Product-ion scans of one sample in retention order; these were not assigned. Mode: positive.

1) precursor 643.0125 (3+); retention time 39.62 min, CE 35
strong (>30%): 610.3265 866.2495 457.4263 913.5483 688.4756 914.7939 507.8471
medium (5-30%): 809.5550 689.2099 1014.6128 552.3610 810.1750 624.6736 768.1574

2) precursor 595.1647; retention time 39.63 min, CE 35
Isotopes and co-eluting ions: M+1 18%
strong (>30%): 449.1826
medium (5-30%): 431.2324

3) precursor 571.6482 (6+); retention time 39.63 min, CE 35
strong (>30%): 642.9963 1914.6144 694.1990 778.1744 365.8319 750.8120 1971.6609 609.2842 643.7564
medium (5-30%): 1983.5404 547.9258 644.7167 482.7050 694.9620

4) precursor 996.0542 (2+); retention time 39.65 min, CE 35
strong (>30%): 938.8469 1887.4105 930.5369
medium (5-30%): 929.9000 939.7042 882.3883 1925.0443 874.3464 931.3279 924.8403 921.7400 865.8009 925.6577 1890.0031

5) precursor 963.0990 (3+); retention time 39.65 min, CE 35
strong (>30%): 845.0919 1976.7982 744.1441 1825.7657 903.0125 809.4709 1936.1849 1199.4294 810.0715 1296.8595 1401.3795 1270.4614 1240.2926 1059.4956

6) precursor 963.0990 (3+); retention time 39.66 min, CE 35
strong (>30%): 809.7571 744.0580 903.2272 1270.4104 845.1769 1965.5529 937.8303 1988.5203 1959.9164 1296.7294 1199.2562
medium (5-30%): 1401.4838 1160.2395 1985.4159

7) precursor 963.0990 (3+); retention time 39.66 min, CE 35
strong (>30%): 1297.3729 809.7411 744.2746 845.3433 1928.9437 903.3866 1402.4917 810.4835 1199.5303 1270.5229
medium (5-30%): 745.1428 1401.4572 1354.4835 1240.4490

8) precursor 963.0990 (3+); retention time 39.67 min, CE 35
strong (>30%): 1997.2797 1296.9105 809.5876 743.9719 1913.8988 845.0151 1887.1053 1270.4944 1401.4780 1199.3757 902.9182
medium (5-30%): 1994.1271 1240.1757 937.4556

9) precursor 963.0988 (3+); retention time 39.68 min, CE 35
strong (>30%): 744.1600 1296.9025 845.1993 809.6915 1401.4684 1969.3058 1240.3655 1270.5017 1971.4719
medium (5-30%): 902.9824 1199.4091 937.6719 1354.0488 1998.3441

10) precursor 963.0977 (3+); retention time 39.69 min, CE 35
strong (>30%): 744.0948 1998.4906 1982.2356 809.7359 1297.4391 845.7638 687.7695 1296.6088 1953.4797 1401.5271
medium (5-30%): 902.9709 1240.4854 1353.8795 1199.4580

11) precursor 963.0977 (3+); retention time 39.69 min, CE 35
strong (>30%): 1296.5952 845.0137 1999.5188 743.9515 809.4599 902.9466 1270.5178 1297.2845 1916.3339 1199.5273 1401.5232 1059.7101
medium (5-30%): 1240.2589 845.6215

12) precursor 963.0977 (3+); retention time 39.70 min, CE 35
strong (>30%): 744.4455 1297.2010 809.7671 1948.4354 845.1324 1270.5962
medium (5-30%): 1240.9700 903.1964 937.6177 1402.5082 1298.2250 1059.9375 1885.3373 1401.4049

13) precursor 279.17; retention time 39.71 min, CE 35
strong (>30%): 165.9964 85.9718
medium (5-30%): 204.8036 261.0684 233.1470 119.9770

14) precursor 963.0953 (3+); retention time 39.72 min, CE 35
strong (>30%): 809.6658 744.1258 1297.2888 1296.6259 1401.4872 903.0123 844.9973 1199.5552
medium (5-30%): 1270.4827 1950.0144 845.7609 1059.6350 1240.4261 937.5565

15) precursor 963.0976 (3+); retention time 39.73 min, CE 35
strong (>30%): 744.1553 809.3937 845.6503 1297.3365 810.2054 1270.4695 844.9362 1296.5983 903.0101 1240.6604 1354.0585 1199.4832 687.3739 1401.4884

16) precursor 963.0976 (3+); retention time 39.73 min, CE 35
strong (>30%): 1966.6732 1939.7970 845.4791
medium (5-30%): 810.0182 1956.5641 1297.5858 1993.9479 687.7319 1964.8492 1402.7255 744.1022 1240.2833 1839.1576 1354.9899

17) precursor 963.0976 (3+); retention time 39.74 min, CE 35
strong (>30%): 809.4255 1296.7960 845.1116 1993.0199 1401.4285 1270.4734 937.6249 1160.1107 1906.4852 1837.9915 1869.0427 1927.9952 949.6821
medium (5-30%): 1987.4830

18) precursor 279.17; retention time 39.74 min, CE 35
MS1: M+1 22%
strong (>30%): 166.0591 85.9279
medium (5-30%): 204.8316 260.9870 233.0282 119.9580
weak (<5%): 250.9128

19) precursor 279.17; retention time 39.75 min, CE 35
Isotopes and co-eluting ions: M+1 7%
strong (>30%): 165.9739 85.9307
medium (5-30%): 204.8223 261.1619 233.0512
weak (<5%): 250.8420

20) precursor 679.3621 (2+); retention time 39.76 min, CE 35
strong (>30%): 661.5543 999.5998
medium (5-30%): 939.1299 594.3544 500.4614 734.9205 882.4407 550.8530 1112.3032 531.5060 1187.7454 1100.6768 997.6286 809.5857

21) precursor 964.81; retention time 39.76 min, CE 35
strong (>30%): 745.2733 744.1702 936.7335 846.0720 810.4004 932.5413 929.3234 913.5611 903.6518 942.3331 687.7285 890.3409 753.4556
medium (5-30%): 948.9927

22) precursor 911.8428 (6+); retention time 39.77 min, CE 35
strong (>30%): 870.1420 1065.4326 953.5466 1345.4117 1952.3436 1009.1104
medium (5-30%): 1346.3866 695.0210 677.1882 1979.8884 758.5516 814.0668 757.9084 1987.9207

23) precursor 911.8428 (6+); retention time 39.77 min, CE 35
strong (>30%): 1928.1344 870.4504 953.5251 814.2466 1998.8136 1929.1560 1346.0094 1065.8629 1429.7821 1009.6088 1961.0920 695.0917 869.8334 1261.4778

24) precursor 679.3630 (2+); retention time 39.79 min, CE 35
strong (>30%): 661.5444 999.6337
medium (5-30%): 594.4058 612.2697 1187.6166 645.6152 652.4857 1100.6334 670.3441 1000.7755 1112.4066 662.9297 644.3830 939.4443

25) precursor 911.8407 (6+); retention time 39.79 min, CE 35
strong (>30%): 652.7171 1852.1545 1430.0363 1980.6862 1261.7401 953.7332 813.9992 1429.2700 1982.2133 1345.3969 1127.7186 758.2092 870.0187 1065.9200

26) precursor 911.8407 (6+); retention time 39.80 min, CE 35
strong (>30%): 1979.7802
medium (5-30%): 1008.8996 987.0049 953.2061 869.9735 758.1483 862.4044 1039.5055 941.7375 884.2198 814.1025 1921.5472 1850.0248 897.2269

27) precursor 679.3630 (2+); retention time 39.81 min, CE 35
strong (>30%): 661.6334 999.5865 594.5123 1000.6102
medium (5-30%): 500.4650 670.5500 662.6077 1112.6821 551.0515 652.6956 1187.6592 341.1226 997.6390 1100.5669

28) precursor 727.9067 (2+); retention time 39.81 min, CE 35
strong (>30%): 1240.7488 1241.6195 880.7526 1153.6815
medium (5-30%): 699.0976 712.5533 215.1299 995.6719 906.2051 852.0761 709.2779 719.1020 893.7485 794.7291

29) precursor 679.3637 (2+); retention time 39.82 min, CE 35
strong (>30%): 661.5586 999.6196 594.3658
medium (5-30%): 1187.5844 1000.6996 500.5435 341.3168 670.1794 1112.5533 550.9890 998.9978 652.5582 997.4710 882.5623

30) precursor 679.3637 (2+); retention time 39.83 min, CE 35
strong (>30%): 661.6564 999.6033
medium (5-30%): 500.5109 620.7814 1112.6003 594.2725 1000.6533 1187.6697 882.5721 531.4089 746.3485 576.5921 585.7734 594.9160

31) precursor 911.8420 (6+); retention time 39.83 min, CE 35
strong (>30%): 953.3727 1345.5110 870.0075 1065.7234 814.1331 758.1329 1952.0509 1009.3350 897.6462 1513.7013 694.8890 752.2228 1905.6207 1261.9592

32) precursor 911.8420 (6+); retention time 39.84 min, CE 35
strong (>30%): 1999.7932 953.4200 1886.2576
medium (5-30%): 1009.5154 964.8865 1345.4425 986.8438 814.0080 757.9059 1189.3331 965.5417 1992.6212 1065.6136 841.2250

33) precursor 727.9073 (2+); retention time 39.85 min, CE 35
strong (>30%): 1240.6174 880.7175 1153.4662 1241.6364
medium (5-30%): 709.8008 710.9615 711.8539 684.6031 826.7244 780.0228 758.9421 793.8893 832.2018 995.5213

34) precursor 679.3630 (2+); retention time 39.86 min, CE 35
strong (>30%): 661.5966 999.4955 594.4459 1000.6182
medium (5-30%): 670.4527 1187.6481 882.5107 341.0578 662.5047 979.4658 1112.5253 500.7091 551.3088 531.3830

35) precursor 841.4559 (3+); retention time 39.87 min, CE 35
strong (>30%): 735.5543 1973.6394 651.5067 1053.5737 1993.5323 1221.5055 1994.1913 816.9641 812.3887 771.2923 738.6442
medium (5-30%): 870.6331 1995.5648 905.9741

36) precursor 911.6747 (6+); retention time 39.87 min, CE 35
strong (>30%): 870.0533 1982.5613 1039.7299 1345.5813 813.9415 953.1826 964.9484 1972.6979 1009.6231 1979.4221 941.5799 758.3287
medium (5-30%): 896.8752 881.4814

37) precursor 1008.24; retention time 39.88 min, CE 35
strong (>30%): 972.8463 963.1470 975.4263 969.6677 870.7714 996.0842 978.9659 980.1252 988.9454 927.8748 862.0272 959.5664
medium (5-30%): 993.7900 973.7034

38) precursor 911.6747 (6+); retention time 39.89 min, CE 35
strong (>30%): 1999.3563
medium (5-30%): 1979.5167 987.0026 1893.7390 965.1496 1346.0936 1008.7436 1345.2488 941.7542 1775.6742 1513.4507 869.9753 694.9433 758.0003

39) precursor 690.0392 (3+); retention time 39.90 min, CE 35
strong (>30%): 961.9241 905.3493 1894.2258 840.7952 784.8433
medium (5-30%): 913.9057 962.6602 849.7553 728.3881 646.5958 663.7422 978.2424 1989.1750 914.6970

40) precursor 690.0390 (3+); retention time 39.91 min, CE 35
strong (>30%): 961.9329 784.8770 728.1243 905.3418 913.8098
medium (5-30%): 849.3834 646.8687 652.7507 840.7159 1997.6183 663.8171 962.7209 1995.2767 675.5250

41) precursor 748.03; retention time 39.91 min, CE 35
strong (>30%): 704.2382 562.5071 736.6618 721.4216 660.0792 731.8768 728.7733 733.3169 732.6674 660.7713
medium (5-30%): 695.2291 698.3283 606.0081 682.1927

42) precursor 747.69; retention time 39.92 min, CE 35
strong (>30%): 736.4240 721.2383 726.2976 704.1221 707.5069 727.8116 718.1510 732.3656 606.5624 653.2276 661.8996 731.3032 723.1002 698.8323

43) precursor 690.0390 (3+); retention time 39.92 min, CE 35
strong (>30%): 961.8909 905.1899 784.9245 849.3567
medium (5-30%): 1978.3075 913.9807 1986.0071 652.6334 728.2961 962.6858 646.7562 1923.8606 664.1196 840.6528

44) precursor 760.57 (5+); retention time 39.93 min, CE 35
strong (>30%): 734.7160 745.0241 741.5248 749.7021 835.7309 731.4184 719.2017
medium (5-30%): 1837.8556 1872.6747 896.4108 868.0428 831.0265 863.2817 916.7212

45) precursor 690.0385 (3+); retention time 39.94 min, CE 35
strong (>30%): 962.3474 961.6267 913.8457 905.7505 728.1790 784.8289 1937.3170 849.0562 840.7696 646.6545 904.9604
medium (5-30%): 849.7397 1994.9240 640.7879

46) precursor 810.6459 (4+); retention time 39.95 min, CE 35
strong (>30%): 797.5322 778.6356 791.4583 927.7379 884.6886 970.5828 1815.4310 1008.8208 779.6965 1037.8389
medium (5-30%): 841.1646 774.4120 786.8296 787.5525

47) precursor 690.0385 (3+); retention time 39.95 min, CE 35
strong (>30%): 961.8391 1954.5951 905.3320 784.8043
medium (5-30%): 728.1880 646.8041 849.2607 962.6885 663.7737 840.3516 913.5809 914.3140 841.3638 628.3764

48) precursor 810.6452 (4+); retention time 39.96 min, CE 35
strong (>30%): 778.8401 797.6421 884.7388 791.4537 927.9788 970.6415
medium (5-30%): 1008.9351 1989.3177 885.3997 779.9024 1945.0243 730.7700 1037.8914 792.0866

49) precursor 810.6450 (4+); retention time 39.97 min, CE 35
strong (>30%): 778.6497 797.5663 927.7312 791.4969 970.4532 884.7209 779.7025 787.0587
medium (5-30%): 1008.7446 841.0889 774.1858 1037.9218 928.5373 1981.4994

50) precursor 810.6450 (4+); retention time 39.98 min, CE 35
strong (>30%): 797.6628 778.6880 884.9615 927.9323 970.6855 791.4936 787.0769
medium (5-30%): 1008.9916 841.2114 1037.9569 1978.8009 779.5156 774.1329 730.8485

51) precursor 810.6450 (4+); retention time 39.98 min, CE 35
strong (>30%): 778.5410 797.4435 791.3807 927.7310 970.3733 884.6829
medium (5-30%): 786.8256 840.9603 774.1492 1037.8607 1008.6890 779.6360 964.3818 1918.3727

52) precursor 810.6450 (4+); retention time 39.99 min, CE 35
strong (>30%): 778.8998 797.8166 791.5560 884.9094 970.7071 928.2145
medium (5-30%): 841.1750 927.4915 780.1650 730.7421 801.8058 1038.1205 1008.7591 773.9269

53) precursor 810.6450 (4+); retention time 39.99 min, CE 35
strong (>30%): 779.1231 797.8298 791.6719 927.9187 885.1596 1999.4838 970.9599
medium (5-30%): 1009.0545 774.3334 787.0305 928.7104 778.4479 801.8906 1037.6888

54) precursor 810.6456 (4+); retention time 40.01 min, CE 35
strong (>30%): 797.5853 778.6697 791.4799 927.8080 970.5933 884.7052 841.1605 787.0453
medium (5-30%): 774.2276 1008.8641 779.6862 1037.8749 964.7192 730.6147

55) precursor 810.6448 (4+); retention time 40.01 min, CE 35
strong (>30%): 797.5981 778.7438 884.9781 970.5988 791.5941 927.8550 841.1096 779.7636 1996.3158
medium (5-30%): 1749.9520 787.0446 1037.8530 774.2848 1009.2225

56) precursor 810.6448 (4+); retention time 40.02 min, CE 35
strong (>30%): 797.6705 778.7907 927.8997 791.6253 884.7477
medium (5-30%): 779.8583 971.0225 970.3874 1878.5863 841.2438 1008.8135 774.3900 885.3726 787.0237

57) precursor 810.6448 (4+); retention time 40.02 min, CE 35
strong (>30%): 778.5474 797.4138 927.6591 970.4040 884.6910 791.3333 1908.0914
medium (5-30%): 1963.7815 840.9736 774.2763 786.8620 1008.7907 779.6496 1038.0774

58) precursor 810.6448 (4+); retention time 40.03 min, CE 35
strong (>30%): 797.7662 778.7366 791.6048 970.8320 927.7654 885.5031 928.5234 779.4803 884.7130
medium (5-30%): 841.2158 774.2762 1008.9506 780.4235 801.7993

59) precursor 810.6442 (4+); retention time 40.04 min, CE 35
strong (>30%): 778.5533 797.4031 927.7117 884.6343 970.3713 791.3354 840.9870 786.8487
medium (5-30%): 1008.6990 779.6259 774.1530 1905.8464 792.7568 1037.8186

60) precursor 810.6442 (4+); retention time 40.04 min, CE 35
strong (>30%): 778.8962 797.7099 928.0562 884.8583 791.6598
medium (5-30%): 970.6584 1037.9800 787.1833 841.0125 1962.5922 971.3682 774.5460 1008.9247 798.4743

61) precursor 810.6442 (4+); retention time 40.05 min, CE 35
strong (>30%): 778.9291 797.7655 927.8906 791.6133 970.4590
medium (5-30%): 884.9026 841.1753 971.3568 1930.1980 1008.9739 787.3873 1981.5544 801.8365 1038.0269

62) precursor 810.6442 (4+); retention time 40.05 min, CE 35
strong (>30%): 778.9828 797.8448 791.8141 927.9551 970.8279 885.0083 1976.5773
medium (5-30%): 802.1597 928.6508 774.4291 1038.2910 780.0148 1009.0486 841.4432

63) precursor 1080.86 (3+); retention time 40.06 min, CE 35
strong (>30%): 1160.8059 1168.9373 1971.6754 1225.5566 1326.8418 1252.5255 1217.0455 1261.0188 1160.1106 931.2909 1069.2798 970.2908 791.3322 964.6783

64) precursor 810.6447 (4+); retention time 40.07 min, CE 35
strong (>30%): 778.9780 797.9779 928.2612 791.7855 884.9995 970.7144 841.4608 802.0803
medium (5-30%): 787.3351 971.3926 1009.2526 1973.7120 780.0457 885.7210

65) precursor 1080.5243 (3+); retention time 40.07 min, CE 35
strong (>30%): 1168.9648 1160.1672 1225.5143 1160.8051 1260.9020 964.8755 931.3656 970.5557 1036.8990 791.2096 958.8456 1216.8544 1326.6056 1002.2147

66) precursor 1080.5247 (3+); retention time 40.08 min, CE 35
strong (>30%): 1169.1034 1913.7604 1970.3430 1160.1000 1160.9343 1216.9319 931.4198 1953.3390 791.2692 1326.5118 970.5068 958.8099 1261.0406 1037.0763

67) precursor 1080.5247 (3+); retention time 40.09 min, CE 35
strong (>30%): 1160.4810 1168.7395 1252.2776 1216.9058 1036.9768 1169.3506 958.4569 1317.9420 970.5056 1225.4225 931.2874 1260.7957 1326.2318
medium (5-30%): 964.6343

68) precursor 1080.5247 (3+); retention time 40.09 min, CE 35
strong (>30%): 1160.7902 1169.0201 1225.8051 1169.9647 922.8870 1252.6189 1217.0874 791.2249 971.1333 1002.4534 964.9589 1318.1350 931.8103 1261.3896

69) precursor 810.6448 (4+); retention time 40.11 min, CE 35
strong (>30%): 779.0336 797.8832 928.3814 970.8891 791.6314 802.0295 885.5065
medium (5-30%): 884.7858 841.3724 1009.2038 927.7605 780.1990 1038.0217 774.4529

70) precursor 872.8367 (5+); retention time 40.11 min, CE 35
strong (>30%): 847.5280 944.3054 976.4907 911.4514 828.6437 1008.5970
medium (5-30%): 893.7101 824.1042 854.2245 814.3497 816.5016 746.6135 803.8087 764.5203

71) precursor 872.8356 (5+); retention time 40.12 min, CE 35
strong (>30%): 944.3995 976.8900 911.6880 829.1467 1922.0170 1991.6799 1008.4706 847.4998 893.7912 976.2216 1978.4205 862.8013 1004.2722 828.4365

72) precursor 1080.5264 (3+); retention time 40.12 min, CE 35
strong (>30%): 1169.0242 1891.8254 1160.1776 964.7469 1226.0121 1326.6125 931.2451 791.1750 1261.0789 1069.1390 1992.5632 1160.8171 1216.6436 1894.6693

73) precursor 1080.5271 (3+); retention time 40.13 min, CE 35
strong (>30%): 1169.0586 1261.2244 1967.2776 1160.8871 1160.0991 931.2551 1996.1310 1216.9801 1225.4717 1169.8325 965.2189 1318.1567 922.6869 993.9436

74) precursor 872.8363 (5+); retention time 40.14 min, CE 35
strong (>30%): 944.2267 911.3807 976.5146 828.5388 847.5120 1008.3795 893.7557
medium (5-30%): 746.6837 854.3350 1037.3899 824.2896 977.2547 829.7121 764.3382

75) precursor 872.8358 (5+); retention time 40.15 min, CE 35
strong (>30%): 976.5410 828.6744 847.7774 944.6392 911.3586 1982.8302 1008.7053 944.0161 854.1339 803.6325 847.1066 746.5850 1911.6317 1003.9605

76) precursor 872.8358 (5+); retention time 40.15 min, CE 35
strong (>30%): 944.1397 976.4727 828.5419 847.3845 911.3751 893.5228 1008.4966
medium (5-30%): 1037.1584 1004.0877 854.2374 860.9042 746.6118 1996.8234 844.0096

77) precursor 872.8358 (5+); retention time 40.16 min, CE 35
strong (>30%): 944.3719 911.5626 828.8215 976.8129 847.4246 893.7525 1008.6323 976.1978
medium (5-30%): 862.6832 746.6317 854.6691 844.0674 816.4207 824.1566

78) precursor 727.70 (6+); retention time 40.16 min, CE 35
strong (>30%): 714.8535 1942.8240 828.4687 706.1810 865.2448 711.8436 938.8229 692.4805 755.3111 814.2049 806.8163 781.9631
medium (5-30%): 764.1152 847.1594

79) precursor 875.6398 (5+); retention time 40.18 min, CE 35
strong (>30%): 947.8691 832.1561 980.0811 914.8891 1012.0093 1973.6326 850.4003 897.0361 857.2158
medium (5-30%): 897.6429 767.5954 1887.7390 1040.9692 816.5352

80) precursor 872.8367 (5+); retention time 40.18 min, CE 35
strong (>30%): 944.1756 976.4711 847.5891 911.4755 1969.3214 828.6061 893.7347 1008.6284
medium (5-30%): 1058.9677 853.8098 1037.2339 746.4391 803.6423 844.0762

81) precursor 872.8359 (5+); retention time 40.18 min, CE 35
strong (>30%): 944.2993 847.6213 977.0168 911.5512 828.5929 976.3220 746.4411
medium (5-30%): 893.8109 1008.4690 1037.2570 803.6949 1058.9504 854.3062 1004.0464

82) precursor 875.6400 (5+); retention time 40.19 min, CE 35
strong (>30%): 947.8621 980.1717 915.0610 850.3543 897.4660 832.5193 1012.3047
medium (5-30%): 1040.8295 750.0871 831.8958 806.4394 816.3953 856.9979 846.8775

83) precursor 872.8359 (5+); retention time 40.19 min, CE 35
strong (>30%): 911.3847 944.0757 976.4853 847.4211 828.5379 1008.3209
medium (5-30%): 1981.8015 1993.9548 893.6403 1058.9093 843.7580 746.6733 803.5755 1003.9961

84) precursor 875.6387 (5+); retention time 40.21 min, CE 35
strong (>30%): 947.7666 979.9639 915.1008 832.2639 850.4662 897.3019
medium (5-30%): 1958.2921 750.1204 1012.0517 849.8657 846.9334 1982.3602 816.5222 785.5930

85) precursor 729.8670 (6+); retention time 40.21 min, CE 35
strong (>30%): 832.0391 717.1722 708.6491 868.8237
medium (5-30%): 695.3300 767.7778 714.2077 850.1814 785.6335 809.9072 758.3451 817.5383 718.1096 749.9156

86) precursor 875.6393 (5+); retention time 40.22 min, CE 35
strong (>30%): 947.7072 979.8578 850.3782 832.1122 914.8751 1012.0472 897.1518
medium (5-30%): 750.0948 1040.8672 857.1019 785.4979 1007.5432 1995.4032 806.2307

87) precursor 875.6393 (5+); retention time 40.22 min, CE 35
strong (>30%): 915.0645 850.3917 947.6219 979.9084 1972.9656 897.3353 832.3052 1012.1326 750.1377 948.2829 846.8995
medium (5-30%): 980.6578 857.1624 1007.9247

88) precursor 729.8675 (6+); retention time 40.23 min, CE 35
strong (>30%): 832.2637 717.2543 708.8038
medium (5-30%): 869.2198 1979.3938 695.2301 868.5329 784.2811 817.9315 850.1747 767.9099 809.7344 718.1995 714.2836

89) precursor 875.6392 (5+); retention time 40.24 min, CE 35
strong (>30%): 980.0792 915.0691 832.0959 947.5377 850.3273 1011.9894 948.1741 750.1135 897.2153
medium (5-30%): 857.1955 865.4681 1973.4338 1007.4363 1040.6831

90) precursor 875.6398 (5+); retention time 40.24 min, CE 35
strong (>30%): 947.6553 850.3941 915.0019 979.9108 832.2808 980.5930 1012.3625 749.9127 857.0678 846.7189
medium (5-30%): 1040.9261 897.7172 948.3154 897.0084

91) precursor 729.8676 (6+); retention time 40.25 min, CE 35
strong (>30%): 832.0057 868.6898 708.7001 717.0858 695.3211 809.8063 714.1767
medium (5-30%): 750.0065 718.0613 758.4808 850.3141 785.5296 784.2723 767.8609

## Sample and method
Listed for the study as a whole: food metagenome, blank sample
Instrument: LTQ-FT (Thermo Fisher Scientific)
Run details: organism: food metagenome; food: Pork sausage Vienna
Title: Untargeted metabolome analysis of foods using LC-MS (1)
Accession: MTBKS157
